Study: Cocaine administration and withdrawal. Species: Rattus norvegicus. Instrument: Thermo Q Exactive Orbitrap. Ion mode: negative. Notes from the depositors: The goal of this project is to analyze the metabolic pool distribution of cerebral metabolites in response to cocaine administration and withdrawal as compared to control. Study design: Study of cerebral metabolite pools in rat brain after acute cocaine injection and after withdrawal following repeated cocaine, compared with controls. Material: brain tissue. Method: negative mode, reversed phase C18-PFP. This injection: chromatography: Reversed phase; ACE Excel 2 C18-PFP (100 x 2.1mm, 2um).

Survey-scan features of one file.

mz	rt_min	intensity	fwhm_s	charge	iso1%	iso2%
569.7	6.08	6.2e3	4	-	-	-
670.6	6.08	5.7e3	4	-	-	-
978.6	6.09	3.7e4	4	-	-	-
798.1	6.09	3.3e4	9	-	-	-
839.1	6.09	1.8e4	5	-	-	-
801.3	6.09	1.7e4	4	-	-	-
850.7	6.09	1.3e4	9	-	-	-
677.7	6.09	1.2e4	6	-	-	-
970.3	6.09	1.1e4	3	-	-	-
685.8	6.09	1.0e4	2	-	-	-
684.9	6.09	1.0e4	7	-	-	-
690.7	6.09	1.0e4	3	-	-	-
940.6	6.09	1.0e4	5	-	-	-
611.1	6.09	9.9e3	3	-	-	-
811.2	6.09	7.7e3	4	-	-	-
602.6	6.09	7.3e3	4	-	-	-
382.0	6.09	5.3e3	2	-	-	-
884.1	6.09	2.3e4	11	-	-	-
904.1	6.09	2.1e4	5	-	-	-
856.0	6.09	1.8e4	8	-	-	-
948.8	6.09	1.6e4	5	-	-	-
823.7	6.09	1.5e4	11	-	-	-
878.3	6.09	1.4e4	2	-	-	-
267.3	6.09	1.3e4	4	-	-	-
953.3	6.09	1.3e4	6	-	-	-
974.0	6.09	1.2e4	2	-	-	-
629.1	6.09	1.1e4	3	-	-	-
709.6	6.09	1.1e4	8	-	-	-
907.1	6.09	1.1e4	7	-	-	-
990.5	6.09	1.1e4	3	-	-	-
924.1	6.09	9.8e3	4	-	-	-
917.1	6.09	9.8e3	5	-	-	-
989.3	6.09	9.4e3	2	-	-	-
872.5	6.09	9.2e3	5	-	-	-
913.5	6.09	9.2e3	4	-	-	-
945.9	6.09	9.2e3	5	-	-	-
888.5	6.09	8.4e3	6	-	-	-
886.2	6.09	7.8e3	10	-	-	-
406.5	6.09	7.3e3	4	-	-	-
958.2	6.09	5.5e3	3	-	-	-
512.6	6.09	5.5e3	4	-	-	-
425.4	6.09	5.4e3	3	-	-	-
634.2	6.10	2.0e4	12	-	-	-
655.3	6.10	1.6e4	10	-	-	-
683.3	6.10	1.3e4	5	-	-	-
671.2	6.10	1.2e4	6	-	-	-
952.5	6.10	1.1e4	5	-	-	-
796.1	6.10	1.0e4	2	-	-	-
642.9	6.10	8.7e3	6	-	-	-
527.4	6.10	6.9e3	6	-	-	-
963.9	6.10	6.6e3	2	-	-	-
609.1	6.10	6.3e3	8	-	-	-
219.2	6.10	6.1e3	7	-	-	-
424.5	6.10	5.7e3	8	-	-	-
738.5	6.11	2.6e4	9	-	-	-
742.6	6.11	1.5e4	4	-	-	-
830.0	6.11	1.4e4	3	-	-	-
943.6	6.11	1.3e4	5	-	-	-
373.0	6.11	8.6e3	5	-	-	-
837.0	6.11	7.6e3	3	-	-	-
944.1	6.12	1.2e4	13	-	-	-
966.8	6.12	9.1e3	8	-	-	-
769.6	6.12	8.8e3	9	-	-	-
955.3	6.12	7.8e3	2	-	-	-
986.6	6.12	7.6e3	4	-	-	-
966.3	6.12	7.3e3	5	-	-	-
595.4	6.12	6.4e3	9	-	-	-
662.1	6.12	3.3e4	8	-	-	-
910.1	6.12	2.6e4	4	1	55	-
842.1	6.12	1.9e4	7	-	-	-
902.6	6.12	1.8e4	10	-	-	-
522.5	6.12	1.7e4	11	-	-	-
916.2	6.12	1.6e4	17	-	-	-
905.8	6.12	1.3e4	6	-	-	-
465.5	6.12	1.2e4	4	-	-	-
805.4	6.12	1.1e4	5	-	-	-
664.0	6.12	1.1e4	4	-	-	-
678.3	6.12	7.4e3	4	-	-	-
764.7	6.12	7.2e3	2	-	-	-
959.0	6.12	6.3e3	5	-	-	-
362.5	6.12	6.1e3	7	-	-	-
641.2	6.12	5.6e3	2	-	-	-
881.3	6.13	2.4e4	11	-	-	-
895.1	6.13	2.1e4	4	-	-	-
770.8	6.13	1.8e4	7	-	-	-
879.8	6.13	1.6e4	9	-	-	-
811.6	6.13	1.5e4	9	1	69	-
797.6	6.13	1.4e4	3	-	-	-
637.7	6.13	1.2e4	8	-	-	-
786.1	6.13	1.0e4	4	-	-	-
886.6	6.13	9.8e3	7	-	-	-
964.3	6.13	9.5e3	3	-	-	-
953.0	6.13	9.4e3	6	-	-	-
700.7	6.13	9.3e3	3	-	-	-
593.3	6.13	8.2e3	5	-	-	-
946.3	6.13	8.1e3	4	-	-	-
396.4	6.13	7.2e3	3	-	-	-
703.6	6.13	6.9e3	9	1	65	-
866.9	6.14	2.4e4	5	-	-	-
889.6	6.14	2.4e4	6	-	-	-
861.2	6.14	1.8e4	10	-	-	-
848.0	6.14	1.7e4	14	-	-	-
904.5	6.14	1.5e4	3	-	-	-
915.2	6.14	1.4e4	5	-	-	-
973.6	6.14	1.3e4	2	1	65	-
939.7	6.14	1.3e4	5	-	-	-
682.4	6.14	9.7e3	8	-	-	-
679.0	6.14	9.6e3	4	-	-	-
783.9	6.14	6.6e3	6	-	-	-
493.6	6.14	6.5e3	3	-	-	-
474.8	6.14	5.9e3	5	-	-	-
269.3	6.14	5.9e3	5	-	-	-
735.6	6.14	5.8e3	4	-	-	-
865.2	6.14	3.3e4	6	-	-	-
936.3	6.14	2.7e4	5	1	44	-
790.5	6.14	2.0e4	5	-	-	-
838.6	6.14	1.4e4	6	-	-	-
796.3	6.14	1.3e4	5	-	-	-
518.5	6.14	1.2e4	7	-	-	-
778.3	6.14	1.0e4	5	-	-	-
392.5	6.14	9.4e3	8	-	-	-
711.7	6.14	9.2e3	5	-	-	-
805.0	6.14	8.7e3	4	-	-	-
398.3	6.14	8.5e3	3	-	-	-
743.5	6.14	6.2e3	8	-	-	-
651.7	6.14	6.1e3	6	-	-	-
766.5	6.14	5.5e3	7	-	-	-
394.3	6.14	5.5e3	9	-	-	-
883.1	6.15	2.6e4	16	-	-	-
908.1	6.15	1.9e4	14	-	-	-
753.8	6.15	1.2e4	3	-	-	-
777.7	6.15	1.1e4	3	-	-	-
878.8	6.15	1.0e4	5	-	-	-
397.2	6.15	1.0e4	3	-	-	-
946.8	6.15	1.0e4	3	1	86	-
592.7	6.15	9.8e3	5	-	-	-
772.6	6.15	8.4e3	5	-	-	-
583.6	6.15	8.3e3	4	-	-	-
656.5	6.15	7.6e3	4	-	-	-
423.5	6.15	7.5e3	2	-	-	-
919.7	6.15	7.4e3	2	1	61	-
855.0	6.15	6.9e3	7	-	-	-
593.7	6.15	6.7e3	9	-	-	-
982.2	6.15	6.6e3	6	-	-	-
691.7	6.15	6.1e3	4	-	-	-
998.8	6.15	5.7e3	3	-	-	-
585.7	6.15	5.7e3	3	-	-	-
722.6	6.15	5.6e3	2	-	-	-
525.6	6.15	5.3e3	6	-	-	-
305.3	6.16	2.6e4	3	1	20	-
815.3	6.16	2.1e4	7	-	-	-
835.0	6.16	2.0e4	3	-	-	-
716.6	6.16	1.8e4	15	-	-	-
893.4	6.16	1.3e4	6	-	-	-
905.4	6.16	1.2e4	4	-	-	-
393.3	6.16	1.2e4	3	-	-	-
739.6	6.16	9.1e3	11	-	-	-
972.0	6.16	6.8e3	3	-	-	-
977.1	6.16	6.7e3	3	-	-	-
918.9	6.16	5.6e3	2	-	-	-
791.8	6.17	1.7e4	8	-	-	-
885.5	6.17	1.3e4	14	-	-	-
322.3	6.17	9.2e3	3	-	-	-
422.8	6.17	8.5e3	4	-	-	-
681.4	6.17	8.2e3	2	-	-	-
391.7	6.17	8.2e3	4	-	-	-
784.7	6.17	6.5e3	5	-	-	-
866.1	6.17	3.5e4	7	-	-	-
752.6	6.17	2.5e4	10	-	-	-
929.9	6.17	2.3e4	7	-	-	-
710.6	6.17	1.4e4	9	-	-	-
481.4	6.17	1.3e4	4	1	40	-
673.4	6.17	1.3e4	5	-	-	-
948.2	6.17	1.0e4	4	-	-	-
378.9	6.17	8.2e3	4	-	-	-
777.5	6.17	6.9e3	5	-	-	-
897.4	6.17	6.3e3	1	1	53	-
863.6	6.18	3.6e4	4	-	-	-
758.5	6.18	3.0e4	6	-	-	-
790.9	6.18	2.0e4	2	-	-	-
910.9	6.18	1.6e4	3	-	-	-
879.5	6.18	1.3e4	6	-	-	-
924.3	6.18	1.2e4	3	-	-	-
768.5	6.18	1.1e4	6	-	-	-
764.1	6.18	8.6e3	5	-	-	-
807.3	6.18	6.5e3	3	-	-	-
592.3	6.18	5.5e3	4	-	-	-
555.5	6.18	5.3e3	3	-	-	-
441.4	6.19	2.7e4	2	1	19	-
638.2	6.19	1.1e4	5	-	-	-
966.0	6.19	8.2e3	6	-	-	-
610.6	6.19	7.3e3	6	-	-	-
369.4	6.19	7.2e3	2	-	-	-
837.1	6.19	6.5e3	6	-	-	-
934.0	6.19	6.3e3	5	-	-	-
945.5	6.19	5.7e3	2	-	-	-
425.3	6.20	2.5e4	3	1	39	-
918.5	6.20	1.0e4	4	-	-	-
753.5	6.20	9.0e3	12	1	40	-
138.0	6.20	7.9e3	2	-	-	-
973.8	6.20	7.8e3	4	-	-	-
711.5	6.20	7.5e3	4	-	-	-
992.2	6.20	6.4e3	2	-	-	-
814.3	6.20	3.4e4	8	-	-	-
839.4	6.20	2.4e4	7	-	-	-
830.4	6.20	1.6e4	4	-	-	-
697.6	6.20	1.5e4	8	-	-	-
939.0	6.20	1.4e4	6	-	-	-
780.9	6.20	1.3e4	14	-	-	-
915.6	6.20	1.3e4	6	-	-	-
802.8	6.20	1.0e4	3	-	-	-
813.4	6.20	9.3e3	8	-	-	-
619.6	6.20	7.2e3	3	1	38	-
937.7	6.20	6.5e3	2	-	-	-
495.4	6.20	5.9e3	3	-	-	-
686.1	6.20	5.6e3	4	-	-	-
720.5	6.21	1.4e4	8	-	-	-
948.9	6.21	1.0e4	5	-	-	-
143.0	6.21	9.8e3	2	-	-	-
652.8	6.21	5.5e3	2	-	-	-
743.9	6.21	5.4e3	5	-	-	-
596.4	6.21	5.4e3	4	-	-	-
909.2	6.22	2.9e4	11	-	-	-
399.0	6.22	1.7e4	3	1	15	-
932.0	6.22	1.7e4	11	-	-	-
372.8	6.22	1.2e4	2	-	-	-
355.2	6.22	1.1e4	5	-	-	-
878.4	6.22	1.1e4	5	-	-	-
629.4	6.22	1.0e4	6	-	-	-
912.0	6.22	8.3e3	4	-	-	-
999.5	6.22	7.7e3	5	-	-	-
972.4	6.22	5.6e3	5	-	-	-
919.5	6.23	1.1e4	5	-	-	-
712.6	6.23	6.5e3	5	1	40	-
993.4	6.23	6.3e3	6	-	-	-
685.2	6.23	5.9e3	5	-	-	-
699.5	6.23	2.3e4	9	-	-	-
835.3	6.23	1.8e4	2	-	-	-
914.6	6.23	1.1e4	4	-	-	-
804.2	6.23	1.0e4	5	-	-	-
884.9	6.23	9.2e3	4	-	-	-
853.9	6.23	9.0e3	2	-	-	-
852.3	6.23	8.8e3	4	1	54	-
923.5	6.23	8.0e3	2	-	-	-
630.6	6.23	7.3e3	2	-	-	-
710.0	6.23	5.9e3	4	-	-	-
981.2	6.23	5.9e3	10	-	-	-
865.7	6.24	3.6e4	9	-	-	-
795.1	6.24	1.9e4	3	-	-	-
781.1	6.24	1.2e4	3	-	-	-
940.2	6.24	1.0e4	7	1	95	-
852.0	6.24	9.6e3	3	1	50	-
938.1	6.24	9.4e3	4	-	-	-
918.0	6.24	8.9e3	3	-	-	-
943.0	6.24	8.5e3	3	-	-	-
945.2	6.24	7.9e3	2	-	-	-
701.9	6.24	7.4e3	4	-	-	-
923.9	6.24	6.9e3	5	-	-	-
794.4	6.24	6.8e3	2	-	-	-
784.4	6.24	6.5e3	3	-	-	-
855.3	6.24	6.5e3	4	-	-	-
849.4	6.24	6.4e3	3	-	-	-
957.4	6.24	6.3e3	4	-	-	-
897.7	6.24	6.2e3	6	-	-	-
667.4	6.24	5.6e3	6	1	58	-
782.7	6.24	5.5e3	6	-	-	-
977.8	6.24	5.5e3	3	-	-	-
693.5	6.24	5.3e3	3	-	-	-
906.1	6.25	1.4e4	3	-	-	-
812.5	6.25	1.3e4	4	-	-	-
917.7	6.25	1.3e4	6	-	-	-
989.5	6.25	1.2e4	2	-	-	-
971.5	6.25	1.1e4	4	-	-	-
964.1	6.25	1.0e4	8	-	-	-
933.3	6.25	8.8e3	3	-	-	-
785.2	6.25	7.3e3	6	1	55	-
921.6	6.25	7.1e3	3	-	-	-
721.6	6.25	6.1e3	9	1	59	-
808.0	6.25	6.0e3	4	-	-	-
783.4	6.25	5.6e3	3	-	-	-
989.9	6.26	9.4e3	4	-	-	-
988.9	6.26	9.0e3	2	-	-	-
991.7	6.26	6.3e3	3	-	-	-
921.0	6.26	5.7e3	4	-	-	-
963.6	6.27	9.8e3	6	-	-	-
206.8	6.27	6.1e3	5	-	-	-
801.3	6.27	5.8e3	2	-	-	-
356.7	6.27	2.9e4	4	-	-	-
484.6	6.27	2.8e4	3	1	9	-
440.6	6.27	2.7e4	4	-	-	-
272.8	6.27	2.0e4	6	-	-	-
250.8	6.27	1.7e4	5	-	-	-
188.9	6.27	1.4e4	5	1	12	11
506.9	6.27	1.2e4	4	-	-	-
286.8	6.27	1.1e4	5	-	-	-
416.9	6.27	6.2e3	5	-	-	-
295.0	6.27	5.9e3	5	-	-	-
520.7	6.27	5.5e3	5	-	-	-
590.6	6.27	5.5e3	3	-	-	-
334.8	6.28	2.4e4	4	1	8	16
185.0	6.28	1.4e4	7	-	-	-
101.0	6.28	1.3e4	10	-	-	-
370.7	6.28	1.3e4	4	-	-	-
167.0	6.28	1.2e4	7	1	15	-
612.9	6.28	1.1e4	4	-	-	-
378.7	6.28	8.5e3	4	-	-	-
264.6	6.28	7.4e3	5	-	-	-
436.9	6.28	6.9e3	5	-	-	-
946.7	6.28	6.6e3	5	-	-	-
145.0	6.29	8.9e3	8	-	-	-
389.8	6.29	7.3e3	5	-	-	-
454.6	6.29	5.9e3	4	-	-	-
348.0	6.30	1.0e4	3	-	-	-
228.9	6.31	9.9e3	6	-	-	-
440.0	6.31	6.4e3	4	-	-	-
772.7	6.32	1.0e4	2	-	-	-
350.8	6.33	5.7e3	6	1	27	-
267.0	6.35	7.5e3	4	-	-	-
279.0	6.39	5.5e3	9	-	-	-
95.0	6.43	1.1e4	30	-	-	-
